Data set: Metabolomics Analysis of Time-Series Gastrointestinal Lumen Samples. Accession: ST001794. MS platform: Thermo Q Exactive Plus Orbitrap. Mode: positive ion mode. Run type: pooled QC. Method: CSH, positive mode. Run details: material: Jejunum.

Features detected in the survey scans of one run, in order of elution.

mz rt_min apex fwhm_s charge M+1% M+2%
720.5569 6.37 1.3e7 5 1 43 11
742.5390 6.37 2.3e6 6 1 39 10
764.5212 6.37 1.6e6 6 1 52 15
684.2060 6.38 1.3e7 4 1 63 49
149.0240 6.38 1.7e6 13 - - -
665.5146 6.40 1.7e6 4 1 47 12
618.5486 6.46 1.8e6 6 1 46 11
590.5168 6.46 2.4e6 6 1 45 12
595.4722 6.47 1.9e6 6 1 43 10
615.4986 6.48 8.1e6 7 1 42 9
610.5432 6.48 3.2e6 8 1 42 -
631.4728 6.48 1.5e6 7 1 40 13
657.4883 6.54 3.3e6 7 1 42 -
664.5906 6.55 1.9e7 4 1 47 12
720.6529 6.55 3.5e6 5 1 53 -
706.6373 6.55 2.9e6 4 1 49 12
1260.0388 6.55 1.7e6 4 1 86 41
636.5590 6.56 4.2e7 5 1 42 10
641.5142 6.56 3.6e7 5 1 43 10
601.5212 6.56 2.4e6 4 1 44 12
149.0239 6.57 1.8e6 20 - - -
629.5145 6.75 1.9e6 5 1 42 9
413.2679 6.81 7.0e6 25 1 27 4
226.9523 6.86 1.9e6 39 - - -
158.0277 6.88 1.6e7 12 - - -
141.0010 6.89 5.4e6 49 1 8 -
419.3536 6.91 2.3e6 4 1 26 -
531.4795 6.91 1.4e6 4 1 40 11
548.5061 6.91 7.6e7 4 1 39 8
576.5376 6.91 2.8e7 5 1 40 8
553.4614 6.91 1.1e7 5 1 37 9
475.4166 6.91 6.2e6 4 1 31 7
569.4355 6.91 5.7e6 6 1 42 10
632.6005 6.91 4.0e6 5 1 40 10
618.5847 6.91 3.2e6 5 1 43 8
591.4984 6.96 3.6e6 4 1 34 9
141.0010 7.00 5.7e6 10 - - -
622.5455 7.01 3.2e6 4 1 39 9
617.5140 7.01 1.9e7 4 1 43 9
436.3438 7.01 8.4e6 341 1 30 -
758.2248 7.01 6.9e6 4 - - -
759.2256 7.01 5.7e6 4 1 71 38
633.4881 7.01 1.9e6 4 1 45 12
1212.0396 7.01 1.6e6 3 1 74 32
612.5587 7.02 1.2e7 5 1 40 9
577.5208 7.02 1.7e6 5 1 42 10
696.6525 7.04 1.5e6 5 - - -
1238.0540 7.05 2.0e6 3 1 99 36
722.6685 7.07 1.1e7 4 - - -
149.0239 7.07 2.7e6 17 - - -
665.5857 7.07 1.7e6 5 - - -
643.5297 7.08 5.3e7 6 1 42 10
603.5368 7.08 1.5e7 4 1 42 10
708.6529 7.08 8.8e6 4 1 49 12
1264.0702 7.08 7.0e6 5 1 93 42
659.5040 7.08 3.4e6 8 1 43 15
711.5175 7.08 2.6e6 5 1 44 12
638.5747 7.09 1.5e8 4 1 43 10
339.2906 7.09 1.2e7 4 1 22 2
141.0009 7.09 5.9e6 2 - - -
621.5476 7.09 3.2e6 3 - - -
694.6371 7.09 3.2e6 4 1 49 -
159.6406 7.09 1.5e6 4 - - -
666.6060 7.10 4.3e7 4 1 46 11
723.6719 7.10 5.1e6 4 1 28 -
565.5889 7.10 1.3e6 4 1 41 8
149.0239 7.14 2.4e6 2 - - -
141.0010 7.18 5.4e6 12 - - -
141.0010 7.31 5.2e6 4 - - -
631.5303 7.35 2.6e6 5 1 42 8
850.6784 7.56 1.7e6 6 1 55 19
141.0010 7.58 5.2e6 14 - - -
708.6172 7.58 1.5e6 5 1 48 13
680.5854 7.58 2.8e6 5 1 48 12
685.5408 7.58 2.5e6 5 1 51 12
149.0240 7.59 2.0e6 19 - - -
832.2446 7.61 4.1e6 5 1 78 65
619.5301 7.64 2.9e6 4 1 41 9
645.5458 7.69 7.0e6 5 1 42 10
640.5905 7.69 2.2e6 5 1 49 12
149.0240 7.72 1.9e6 3 - - -
671.5618 7.72 1.4e6 6 1 52 -
158.0277 7.74 1.7e7 64 - - -
647.4618 7.74 3.9e6 5 1 47 13
141.0010 7.82 5.7e6 22 - - -
619.5087 7.85 3.3e6 6 1 40 11
369.3530 7.85 2.1e6 6 1 30 4
642.5856 7.85 1.3e6 6 1 53 -
149.0240 8.04 2.2e6 16 - - -
906.2635 8.13 2.5e6 4 1 86 75
158.0277 8.19 1.7e7 14 - - -
141.0010 8.19 5.6e6 30 - - -
149.0239 8.24 2.1e6 10 - - -
647.5615 8.26 3.7e6 6 1 45 10
149.0239 8.30 2.2e6 4 - - -
673.5771 8.34 1.3e6 5 1 45 -
159.0117 8.39 1.4e6 72 - - -
149.0239 8.42 2.0e6 6 - - -
158.0277 8.42 1.7e7 21 - - -
980.2833 8.60 1.7e6 4 1 96 92
149.0239 8.61 2.2e6 15 - - -
149.0239 8.85 2.2e6 8 - - -
766.6532 9.48 1.9e6 5 1 60 17
771.6086 9.49 2.4e6 5 1 58 17
885.6773 9.53 2.0e6 5 1 65 21
880.7220 9.53 1.4e6 5 1 61 25
776.6820 9.59 4.4e6 4 1 55 14
771.7266 9.59 3.2e6 4 1 54 12
149.0239 9.81 2.4e6 62 - - -
158.0277 9.91 1.7e7 19 - - -
429.2419 9.91 1.4e6 172 - - -
413.2679 9.96 1.0e7 206 1 26 4
149.0239 9.97 2.6e6 8 - - -
149.0240 10.24 2.6e6 16 - - -
898.7900 10.28 1.8e6 6 1 67 28
903.7454 10.29 3.1e6 6 1 68 20
141.0010 10.41 5.9e6 146 - - -
671.5767 10.55 2.7e6 5 1 49 14
853.7294 10.56 1.4e6 5 1 62 22
879.7452 10.59 3.5e6 6 1 64 20
874.7898 10.62 3.8e6 5 1 63 24
772.6848 10.62 1.9e6 5 1 60 19
900.8056 10.62 9.4e6 5 1 66 -
984.9001 10.62 1.7e6 5 1 77 -
928.8371 10.64 3.0e6 5 1 64 28
905.7609 10.65 8.3e6 6 1 62 21
970.8845 10.65 2.4e6 5 1 68 -
921.7349 10.66 1.6e6 6 1 64 26
777.6401 10.72 3.2e6 5 1 46 15
800.7172 10.72 1.5e6 6 1 52 16
824.7740 10.86 5.4e6 4 1 59 17
829.7293 10.86 5.3e6 4 1 61 18
852.8060 10.86 2.1e6 4 1 52 17
894.8524 10.86 1.7e6 4 1 64 21
159.0116 10.89 1.8e6 74 - - -
141.0009 10.95 6.4e6 5 - - -
881.7607 10.95 5.7e6 5 1 59 23
946.8840 10.96 3.2e6 5 1 59 21
850.7896 10.96 2.7e6 4 1 65 -
960.8992 10.96 2.4e6 5 1 73 25
214.0858 10.97 3.0e6 5 - - -
158.0277 10.98 1.9e7 120 - - -
876.8053 10.98 1.9e7 5 1 61 23
149.0239 10.98 3.3e6 42 1 12 -
902.8211 10.99 4.3e7 5 1 64 26
930.8524 10.99 7.9e6 5 1 63 27
972.9000 10.99 6.2e6 6 1 65 26
907.7763 11.00 1.2e7 6 1 60 23
369.3529 11.00 9.7e6 5 1 30 4
986.9156 11.00 4.9e6 5 1 67 24
668.6369 11.00 3.0e6 4 1 48 14
149.0239 11.01 3.2e6 4 - - -
673.5923 11.03 2.0e6 5 1 52 12
890.7662 11.12 1.7e6 6 - - -
141.0010 11.14 6.0e6 18 1 7 -
869.8369 11.14 1.6e7 5 1 59 18
874.7922 11.14 1.1e7 5 1 60 21
897.8684 11.14 5.0e6 5 1 57 19
939.9155 11.14 4.5e6 5 1 65 23
953.9314 11.14 3.4e6 5 1 65 -
852.8056 11.25 9.7e6 3 1 58 17
857.7609 11.25 7.6e6 4 1 55 18
922.8841 11.25 3.0e6 3 1 61 19
936.8997 11.25 2.3e6 3 1 61 22
873.7350 11.25 1.3e6 4 1 56 28
880.8371 11.26 3.0e6 3 1 69 18
214.0810 11.30 1.6e6 102 - - -
149.0240 11.32 3.1e6 4 - - -
397.3844 11.32 2.0e6 4 1 32 -
905.8408 11.34 1.7e6 5 1 41 16
909.7928 11.37 3.0e6 5 1 65 21
904.8375 11.37 2.8e6 5 - - -
141.0010 11.42 5.6e6 6 - - -
141.0010 11.45 5.7e6 3 - - -
149.0240 11.46 3.0e6 6 - - -
727.6395 11.47 3.9e6 5 1 54 17
367.3374 11.48 5.0e6 3 1 28 -
722.6841 11.48 2.6e6 3 1 60 17
141.0010 11.49 5.9e6 13 1 7 -
413.2679 11.55 9.5e6 46 - - -
226.9524 11.55 2.8e6 280 - - -
880.8371 11.62 6.0e6 3 1 60 20
885.7924 11.62 5.1e6 4 1 61 19
950.9158 11.62 2.0e6 3 1 67 21
908.8686 11.62 1.7e6 3 1 64 25
964.9317 11.62 1.4e6 3 1 72 26
236.0728 11.66 1.7e6 46 - - -
414.2713 11.70 2.4e6 46 - - -
430.9154 11.71 1.4e6 255 - - -
141.0010 11.76 5.9e6 7 - - -
130.1596 11.76 1.3e7 343 - - -
135.1172 11.82 1.5e6 2 - - -
243.2117 11.83 5.4e6 3 1 18 -
147.1173 11.83 4.5e6 4 1 12 -
175.1488 11.83 3.9e6 3 1 14 -
1414.3388 11.83 3.6e6 3 1 101 57
808.7936 11.83 3.0e6 5 1 62 22
707.6733 11.83 2.2e6 4 1 67 -
133.1017 11.83 2.1e6 3 - - -
149.1331 11.83 2.0e6 3 - - -
